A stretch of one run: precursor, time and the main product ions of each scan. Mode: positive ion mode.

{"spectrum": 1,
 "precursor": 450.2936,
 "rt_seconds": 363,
 "mz": [155.002,159.086,168.034,171.028,173.034,176.012,213.108,216.062,220.765,239.235,249.038,255.149,278.296,281.274,283.284,296.300,306.190,308.216,313.273,318.897,335.099,343.103,348.009,355.138,385.119,393.241,406.961,415.328,419.313,431.130,432.301,436.279,439.435,445.282,448.278,450.299],
 "intensity": [6,5,6,5,8,5,6,6,6,5,5,6,5,7,7,6,7,5,100,5,6,5,5,6,6,23,6,5,6,6,12,28,5,5,5,36]}

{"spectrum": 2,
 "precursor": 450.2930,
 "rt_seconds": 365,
 "mz": [100.989,109.105,123.110,142.029,155.006,155.024,156.987,173.021,189.008,198.965,216.060,216.959,233.223,246.990,257.252,278.275,279.289,282.282,283.291,297.265,306.915,311.112,313.273,325.666,333.176,356.250,368.211,393.187,393.241,405.022,408.009,416.102,431.175,431.697,436.275,450.292],
 "intensity": [6,8,9,8,7,7,13,8,9,7,16,7,7,15,9,7,18,12,7,9,7,9,100,8,11,9,8,9,12,14,8,10,7,10,28,49]}

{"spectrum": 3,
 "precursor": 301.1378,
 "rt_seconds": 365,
 "mz": [79.056,83.083,124.123,147.116,151.148,152.969,189.774,194.977,197.022,210.920,210.960,215.926,232.062,243.277,254.283,258.179,261.976,267.994,269.173,269.983,270.235,282.283,292.908,293.918,299.257,301.138],
 "intensity": [4,4,5,4,5,4,4,4,5,5,3,4,4,4,4,4,3,4,5,4,3,5,3,3,4,100]}

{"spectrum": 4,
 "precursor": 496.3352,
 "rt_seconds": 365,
 "mz": [86.096,89.058,104.105,124.997,127.148,157.066,163.015,167.978,184.071,185.073,186.074,199.033,201.975,224.076,228.974,241.109,259.112,275.003,310.047,313.260,322.345,331.276,357.292,384.856,390.052,425.194,437.204,449.210,459.284,467.113,478.328,479.325,491.971,493.238,494.396,496.333],
 "intensity": [8,2,31,6,1,2,2,2,100,8,3,3,1,2,1,1,2,2,1,4,2,2,1,1,1,2,2,1,1,1,4,3,2,1,1,97]}

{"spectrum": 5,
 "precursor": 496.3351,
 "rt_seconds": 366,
 "mz": [81.070,86.095,104.105,105.107,124.999,184.071,185.076,258.110,313.215,313.269,314.277,442.483,478.332,479.321,496.335],
 "intensity": [1,3,31,2,5,68,5,1,1,5,1,1,3,2,100]}

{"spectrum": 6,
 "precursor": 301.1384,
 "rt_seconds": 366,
 "mz": [107.080,108.086,118.915,147.114,167.018,172.957,178.007,193.078,239.126,245.102,246.980,264.243,270.279,275.151,283.050,283.174,284.281,289.916,297.043,299.257,301.141],
 "intensity": [7,8,8,6,5,10,9,9,6,8,5,11,8,6,6,7,6,7,5,6,100]}

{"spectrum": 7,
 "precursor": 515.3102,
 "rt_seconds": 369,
 "mz": [76.034,86.094,100.081,104.104,105.107,124.116,141.072,146.979,184.067,198.959,235.044,242.284,244.022,258.049,260.965,264.267,273.006,290.935,313.270,314.279,320.115,321.935,335.116,344.140,413.780,424.710,447.959,457.385,459.244,460.250,466.249,476.295,478.321,513.292,513.796,515.317],
 "intensity": [3,6,3,44,4,2,3,9,5,4,2,3,2,2,2,2,3,2,13,3,2,4,2,3,3,4,2,2,62,8,3,2,6,3,3,100]}

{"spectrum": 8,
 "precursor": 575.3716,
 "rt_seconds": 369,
 "mz": [109.027,123.111,140.062,155.004,202.972,295.122,300.120,309.188,313.274,314.271,331.214,335.058,336.166,336.205,337.090,346.135,352.914,402.225,449.965,459.247,482.739,489.144,515.311,516.328,516.762,518.323,521.318,537.260,541.343,551.004,556.301,572.241,572.456,573.269,573.365,575.373],
 "intensity": [4,4,4,4,3,4,5,4,24,3,4,7,3,5,3,4,4,3,3,19,4,3,8,4,7,12,3,4,5,3,3,6,4,6,8,100]}

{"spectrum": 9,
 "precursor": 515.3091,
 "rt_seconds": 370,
 "mz": [86.095,104.105,112.991,118.916,124.996,146.977,161.095,162.942,172.948,184.069,212.052,216.972,227.196,240.106,246.928,251.056,258.994,295.138,313.271,314.270,349.672,362.188,367.139,372.156,421.132,421.984,445.154,447.182,450.153,452.204,459.140,459.245,459.435,460.246,478.262,515.309],
 "intensity": [7,89,5,5,5,12,4,6,4,7,10,10,6,9,5,6,5,4,28,4,5,5,4,6,5,5,4,4,4,4,6,100,5,24,8,84]}

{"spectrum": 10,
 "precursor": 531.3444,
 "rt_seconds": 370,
 "mz": [140.065,143.107,155.035,162.943,174.071,175.058,177.110,184.069,194.112,228.202,228.978,305.185,340.849,341.081,359.036,372.212,385.118,400.847,463.177,464.788,473.300,476.269,478.259,488.039,493.101,496.374,512.446,529.313,531.348],
 "intensity": [2,2,4,2,5,3,3,3,3,4,5,3,4,2,3,3,3,3,2,3,2,3,3,2,2,3,2,5,100]}

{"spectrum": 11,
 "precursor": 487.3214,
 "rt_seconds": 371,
 "mz": [85.028,86.987,103.037,123.079,184.070,190.048,216.982,228.204,253.943,265.171,273.147,278.966,310.260,313.242,327.674,353.131,353.188,387.877,422.303,424.204,425.145,441.188,445.126,454.889,455.164,484.328,484.353,485.293,487.322],
 "intensity": [4,2,3,2,4,4,2,3,3,3,2,2,2,2,3,4,2,3,5,3,3,2,2,3,2,3,4,10,100]}

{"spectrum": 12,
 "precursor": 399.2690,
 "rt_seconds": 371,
 "mz": [83.049,83.085,85.027,95.053,117.088,119.088,129.055,135.081,136.063,150.025,166.000,233.073,237.076,240.245,264.129,270.930,275.150,290.093,299.139,332.222,339.238,341.259,356.381,371.233,379.306,382.380,397.303,399.268],
 "intensity": [5,9,64,16,7,7,10,6,11,6,12,13,9,6,8,8,8,9,9,5,5,6,5,8,5,8,18,100]}

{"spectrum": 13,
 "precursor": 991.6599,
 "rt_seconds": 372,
 "mz": [104.106,125.061,133.080,155.006,184.046,184.072,199.036,345.118,366.141,459.244,472.659,478.318,479.325,480.312,487.268,495.848,496.336,497.145,497.331,498.340,516.329,518.307,518.341,554.278,575.285,654.250,733.113,753.006,780.358,814.950,932.992,979.198,985.684,988.392,988.432,991.668],
 "intensity": [20,6,7,6,6,50,5,6,8,24,7,6,13,6,7,5,100,7,24,12,7,8,8,6,5,10,5,7,6,6,7,5,5,6,6,41]}

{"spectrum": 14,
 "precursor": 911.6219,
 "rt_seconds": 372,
 "mz": [86.096,104.109,117.072,144.073,155.015,175.104,175.134,181.955,184.070,203.002,352.099,365.118,370.841,416.490,436.397,460.957,467.051,471.340,475.247,518.318,519.328,584.480,592.203,615.153,652.308,672.833,743.975,778.579,801.909,842.364,873.479,894.717,907.552,907.872,908.712,911.626],
 "intensity": [9,8,8,6,7,5,4,4,5,4,4,7,4,5,5,4,5,6,7,7,4,4,7,4,7,5,4,6,6,4,4,5,5,6,5,100]}

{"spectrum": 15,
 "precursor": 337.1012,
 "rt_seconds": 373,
 "mz": [98.981,165.121,210.903,226.976,228.871,248.964,258.034,275.102,287.119,293.200,305.101,305.135,306.177,328.146,332.937,335.146,335.306,337.099],
 "intensity": [6,5,6,4,5,5,4,4,8,6,4,5,7,5,5,5,4,100]}

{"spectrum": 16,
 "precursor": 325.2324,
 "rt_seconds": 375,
 "mz": [79.046,93.059,95.016,127.033,164.102,197.890,214.995,240.904,249.266,252.270,255.137,268.244,272.973,279.740,282.314,298.149,304.186,323.236,325.232],
 "intensity": [6,6,6,6,10,9,5,6,6,4,6,4,10,8,5,6,6,5,100]}

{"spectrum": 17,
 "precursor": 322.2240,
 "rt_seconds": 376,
 "mz": [85.064,85.099,93.022,95.088,99.114,112.028,121.031,123.031,127.150,131.000,149.010,167.019,174.049,209.030,211.206,217.124,218.127,219.119,223.045,267.165,285.172,285.241,286.243,287.169,301.059,303.185,303.256,304.182,313.138,320.333,322.226],
 "intensity": [2,5,3,2,2,41,12,2,3,8,14,7,1,2,4,71,3,1,18,3,8,5,2,1,1,25,2,5,2,2,100]}

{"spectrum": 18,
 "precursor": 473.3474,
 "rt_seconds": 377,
 "mz": [90.015,95.084,110.103,112.027,114.029,121.033,130.999,149.010,167.020,211.201,212.211,217.125,218.127,218.136,223.046,226.128,238.139,285.174,303.182,321.136,321.188,322.126,322.156,322.225,322.726,323.227,323.723,324.221,341.196,342.740,359.211,377.220,378.222,378.247,471.208,473.347],
 "intensity": [2,1,1,24,2,3,5,4,2,2,1,15,1,2,14,1,2,4,10,2,2,1,3,100,53,7,2,2,1,4,5,3,1,2,1,4]}

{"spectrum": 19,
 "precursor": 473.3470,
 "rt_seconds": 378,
 "mz": [112.027,116.879,130.998,211.183,211.206,217.129,223.052,245.060,261.180,270.167,285.166,286.172,301.199,303.182,303.264,321.202,322.166,322.225,322.675,322.693,322.726,323.226,323.734,324.214,342.741,359.197,360.208,372.206,383.228,399.797,413.251,421.076,427.261,445.033,471.398,473.344],
 "intensity": [10,3,4,3,3,6,5,2,3,3,3,2,3,18,4,3,6,100,3,5,48,11,3,3,3,3,3,3,4,3,3,3,3,4,3,5]}

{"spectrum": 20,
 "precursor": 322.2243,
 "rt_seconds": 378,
 "mz": [81.066,83.048,85.103,93.020,95.087,99.020,109.098,112.029,112.117,121.026,131.000,149.006,150.019,167.024,172.943,177.053,191.020,200.147,211.206,217.092,217.129,222.058,223.046,224.154,241.058,242.282,248.243,284.050,285.166,302.769,303.180,303.250,304.161,322.224],
 "intensity": [3,3,5,3,3,4,10,19,5,8,9,5,2,9,4,3,2,3,5,3,51,3,12,4,5,3,2,4,7,2,17,3,3,100]}

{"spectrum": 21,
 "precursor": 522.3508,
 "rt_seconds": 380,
 "mz": [85.099,86.095,99.113,104.106,106.048,108.089,143.026,163.015,173.021,184.072,185.067,201.015,222.075,258.096,265.257,285.281,327.287,339.214,341.302,342.307,347.701,349.298,376.245,421.277,441.795,445.107,477.242,478.325,479.278,479.990,492.368,501.567,504.328,506.186,519.320,522.353],
 "intensity": [2,5,3,32,3,3,3,6,3,57,3,2,2,6,4,3,2,3,7,3,3,2,3,4,3,4,2,3,3,3,2,2,6,2,4,100]}

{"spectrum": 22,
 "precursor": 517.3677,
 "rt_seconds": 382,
 "mz": [80.946,104.105,125.002,140.067,153.018,177.125,181.020,184.074,207.113,264.259,265.024,273.069,292.979,303.242,313.267,314.977,321.199,330.104,339.286,342.188,353.310,359.196,363.027,375.144,379.240,447.262,449.190,459.246,476.020,481.365,482.694,497.100,498.947,514.364,515.819,517.363],
 "intensity": [2,18,3,2,4,2,3,28,2,3,3,4,2,3,4,4,3,2,3,2,3,3,5,3,3,5,2,25,3,2,3,3,2,2,2,100]}

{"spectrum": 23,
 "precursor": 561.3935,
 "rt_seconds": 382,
 "mz": [86.093,124.981,133.086,154.931,161.049,191.971,204.080,209.116,215.056,267.074,285.244,295.000,297.103,303.186,312.180,318.185,325.032,337.170,337.236,341.059,369.222,390.280,404.812,409.248,410.784,440.674,456.720,477.105,485.978,502.251,516.288,536.815,542.279,543.321,559.525,561.392],
 "intensity": [4,3,4,4,5,3,4,3,4,5,3,4,4,6,4,5,4,4,3,6,5,4,4,6,8,4,4,4,3,4,5,4,3,3,4,100]}

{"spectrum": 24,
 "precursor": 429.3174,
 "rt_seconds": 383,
 "mz": [83.082,85.009,89.063,91.056,106.048,121.033,123.118,132.004,145.811,146.122,149.010,182.947,184.072,185.046,219.030,272.848,286.170,295.073,303.179,304.196,321.198,335.173,337.181,347.244,349.214,353.140,377.169,387.209,388.208,405.200,406.214,427.201,427.319,427.364,427.407,429.316],
 "intensity": [4,5,7,5,4,5,4,4,3,3,6,3,4,5,4,3,5,7,26,7,6,3,5,5,5,5,4,22,4,5,4,4,4,7,4,100]}

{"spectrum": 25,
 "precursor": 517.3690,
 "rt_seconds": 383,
 "mz": [104.104,133.965,184.049,184.072,210.950,258.108,278.908,303.093,303.182,323.778,329.205,332.745,344.332,361.951,375.253,395.255,415.219,433.233,450.142,455.262,459.259,460.223,460.273,471.158,472.276,474.300,475.310,492.065,492.313,493.784,499.300,501.319,517.371],
 "intensity": [38,5,8,48,9,9,6,5,5,7,7,7,12,9,9,8,15,6,6,7,17,7,6,6,6,6,5,5,6,6,6,15,100]}

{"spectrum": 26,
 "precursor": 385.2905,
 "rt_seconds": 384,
 "mz": [85.030,107.082,117.105,130.084,178.905,179.006,186.825,187.065,189.147,201.161,220.875,278.136,280.815,303.184,325.234,325.338,339.142,355.200,360.243,367.365,373.218,383.279,385.292],
 "intensity": [4,3,7,5,6,4,4,4,5,3,4,4,3,15,15,4,4,4,4,10,5,5,100]}

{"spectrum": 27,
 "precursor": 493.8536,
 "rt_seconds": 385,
 "mz": [86.097,99.080,104.106,117.091,125.000,133.050,139.109,157.124,178.993,184.012,184.044,184.073,186.129,231.004,233.174,258.030,311.152,313.276,322.342,323.258,327.963,347.944,353.309,362.797,387.733,390.301,392.959,404.985,419.184,427.241,429.214,436.141,453.257,465.739,488.320,492.210],
 "intensity": [5,3,28,10,12,3,4,3,3,4,5,100,4,3,4,3,4,4,3,3,4,3,6,3,3,4,3,3,3,4,3,4,3,3,3,3]}

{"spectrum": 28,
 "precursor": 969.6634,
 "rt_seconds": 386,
 "mz": [216.954,296.953,309.277,374.872,429.275,434.217,447.299,454.884,463.199,481.989,484.790,522.292,532.249,611.195,612.467,634.995,639.261,650.661,688.192,725.199,729.872,759.366,787.502,808.942,811.073,838.974,842.821,844.370,911.175,914.838,941.549,965.699,966.732,966.950,967.326,969.659],
 "intensity": [6,5,7,5,5,8,8,5,6,8,8,5,5,7,5,5,5,5,7,6,5,5,5,7,7,5,5,6,5,8,5,5,7,7,5,100]}

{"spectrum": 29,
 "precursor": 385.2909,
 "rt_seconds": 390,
 "mz": [81.068,102.051,124.996,131.073,239.862,246.939,247.238,278.141,286.141,289.145,290.164,298.999,311.191,327.249,331.917,355.210,360.869,370.967,375.232,383.299,385.290],
 "intensity": [9,8,8,7,9,6,6,4,8,5,5,5,7,5,5,6,6,8,5,6,100]}

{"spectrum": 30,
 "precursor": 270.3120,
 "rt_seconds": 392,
 "mz": [85.025,95.083,172.945,173.993,184.068,190.961,217.198,227.197,230.106,237.186,244.029,256.094,270.314],
 "intensity": [8,14,8,5,7,6,5,6,4,5,5,9,100]}

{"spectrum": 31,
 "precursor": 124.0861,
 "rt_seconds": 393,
 "mz": [123.089,123.951,124.034,124.086],
 "intensity": [30,7,7,100]}

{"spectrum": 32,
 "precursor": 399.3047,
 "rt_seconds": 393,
 "mz": [81.065,85.026,95.085,120.064,122.023,149.006,175.143,213.968,236.971,254.289,255.133,279.014,296.088,323.084,327.674,331.191,331.222,339.697,341.113,349.732,353.242,355.052,359.248,372.204,373.220,377.002,377.906,379.972,383.174,385.240,397.204,397.295,397.327,399.306],
 "intensity": [5,36,5,7,9,6,6,5,7,8,9,9,7,7,6,5,9,6,9,8,10,7,15,5,11,6,7,8,5,9,9,5,6,100]}

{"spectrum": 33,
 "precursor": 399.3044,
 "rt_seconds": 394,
 "mz": [85.027,85.043,119.089,133.055,137.097,175.953,219.111,244.105,294.927,295.227,296.303,314.899,331.291,335.253,339.213,341.216,342.277,347.053,357.063,357.092,359.130,375.975,376.898,380.253,397.392,399.309],
 "intensity": [10,11,8,9,8,8,8,12,7,6,8,7,9,8,8,8,7,6,7,8,8,6,10,10,7,100]}

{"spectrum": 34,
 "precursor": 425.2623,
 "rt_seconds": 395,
 "mz": [85.027,117.089,130.070,151.109,151.149,176.956,184.076,201.039,202.031,204.991,235.214,240.031,255.849,277.088,287.886,295.976,302.977,337.292,338.211,339.250,344.190,359.127,360.295,365.179,367.200,367.294,379.298,380.055,407.347,408.338,409.000,416.293,423.244,423.364,425.266],
 "intensity": [12,2,4,3,3,3,5,5,3,3,4,2,5,3,4,3,4,3,2,3,3,3,5,4,3,3,2,2,3,5,3,5,3,5,100]}

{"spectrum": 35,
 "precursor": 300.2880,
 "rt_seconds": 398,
 "mz": [81.068,83.084,97.089,114.134,119.082,127.039,169.081,169.119,170.137,172.963,173.110,220.087,245.223,246.220,263.241,264.252,281.079,281.242,281.305,282.279,283.260,285.151,289.168,300.286],
 "intensity": [8,9,6,6,7,9,7,6,7,6,6,5,17,5,15,7,5,8,6,4,14,9,7,100]}

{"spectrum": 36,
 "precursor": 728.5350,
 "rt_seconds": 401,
 "mz": [121.031,130.998,149.014,197.121,206.125,243.142,263.238,337.205,338.210,374.258,374.759,375.255,375.764,377.079,377.190,377.265,378.269,551.400,551.896,552.398,552.901],
 "intensity": [1,1,2,4,2,7,1,7,1,28,9,2,1,1,2,100,13,11,3,3,2]}

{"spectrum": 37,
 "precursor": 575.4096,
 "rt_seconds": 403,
 "mz": [115.086,164.006,177.116,184.949,197.092,198.861,204.111,204.908,214.083,220.947,265.115,273.014,277.073,281.197,300.104,312.783,313.249,313.279,314.273,355.219,361.218,378.264,379.268,387.187,442.864,443.050,448.679,492.936,504.144,514.177,536.213,537.265,548.164,560.283,571.218,575.405],
 "intensity": [5,4,5,4,4,4,5,5,4,4,4,5,4,4,4,4,5,17,7,8,4,5,7,5,5,5,5,4,4,4,4,4,6,8,5,100]}

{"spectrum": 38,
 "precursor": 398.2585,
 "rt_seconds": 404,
 "mz": [85.107,123.114,190.962,216.182,251.086,253.257,256.964,260.924,272.935,275.208,288.243,305.244,312.855,356.004,367.278,379.320,383.453,385.782,394.049,396.211],
 "intensity": [44,64,56,67,51,46,69,49,74,82,41,62,54,100,49,56,46,46,59,85]}

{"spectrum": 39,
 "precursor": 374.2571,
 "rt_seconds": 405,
 "mz": [81.059,81.074,95.081,97.104,112.031,123.115,124.117,125.092,131.000,149.009,161.133,163.150,167.025,174.102,179.139,195.119,206.124,221.070,223.050,243.143,245.219,246.220,248.139,263.234,269.139,336.734,337.202,337.269,338.207,349.013,355.211,355.282,355.325,372.019,372.301,374.256],
 "intensity": [4,5,5,3,6,20,3,4,3,16,4,8,4,4,4,6,13,5,4,4,6,4,4,28,4,7,34,12,5,4,9,4,5,3,10,100]}

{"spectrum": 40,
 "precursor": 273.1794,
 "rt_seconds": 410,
 "mz": [84.049,122.103,131.005,140.067,208.045,211.208,229.217,230.218,231.161,255.172,259.198,273.180],
 "intensity": [4,7,5,8,4,5,4,11,4,6,7,100]}

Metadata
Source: Homo sapiens
Mass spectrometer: impact
Preparation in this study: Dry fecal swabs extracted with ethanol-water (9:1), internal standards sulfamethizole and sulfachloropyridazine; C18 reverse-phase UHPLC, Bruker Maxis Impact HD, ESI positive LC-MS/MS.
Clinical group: healthy
Material: feces
Method: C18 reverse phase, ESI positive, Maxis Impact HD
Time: day 12
Extract: ethanol-water (9:1)
Study: Malawi Legume Study
Tags: Stool, metabolomics
Repository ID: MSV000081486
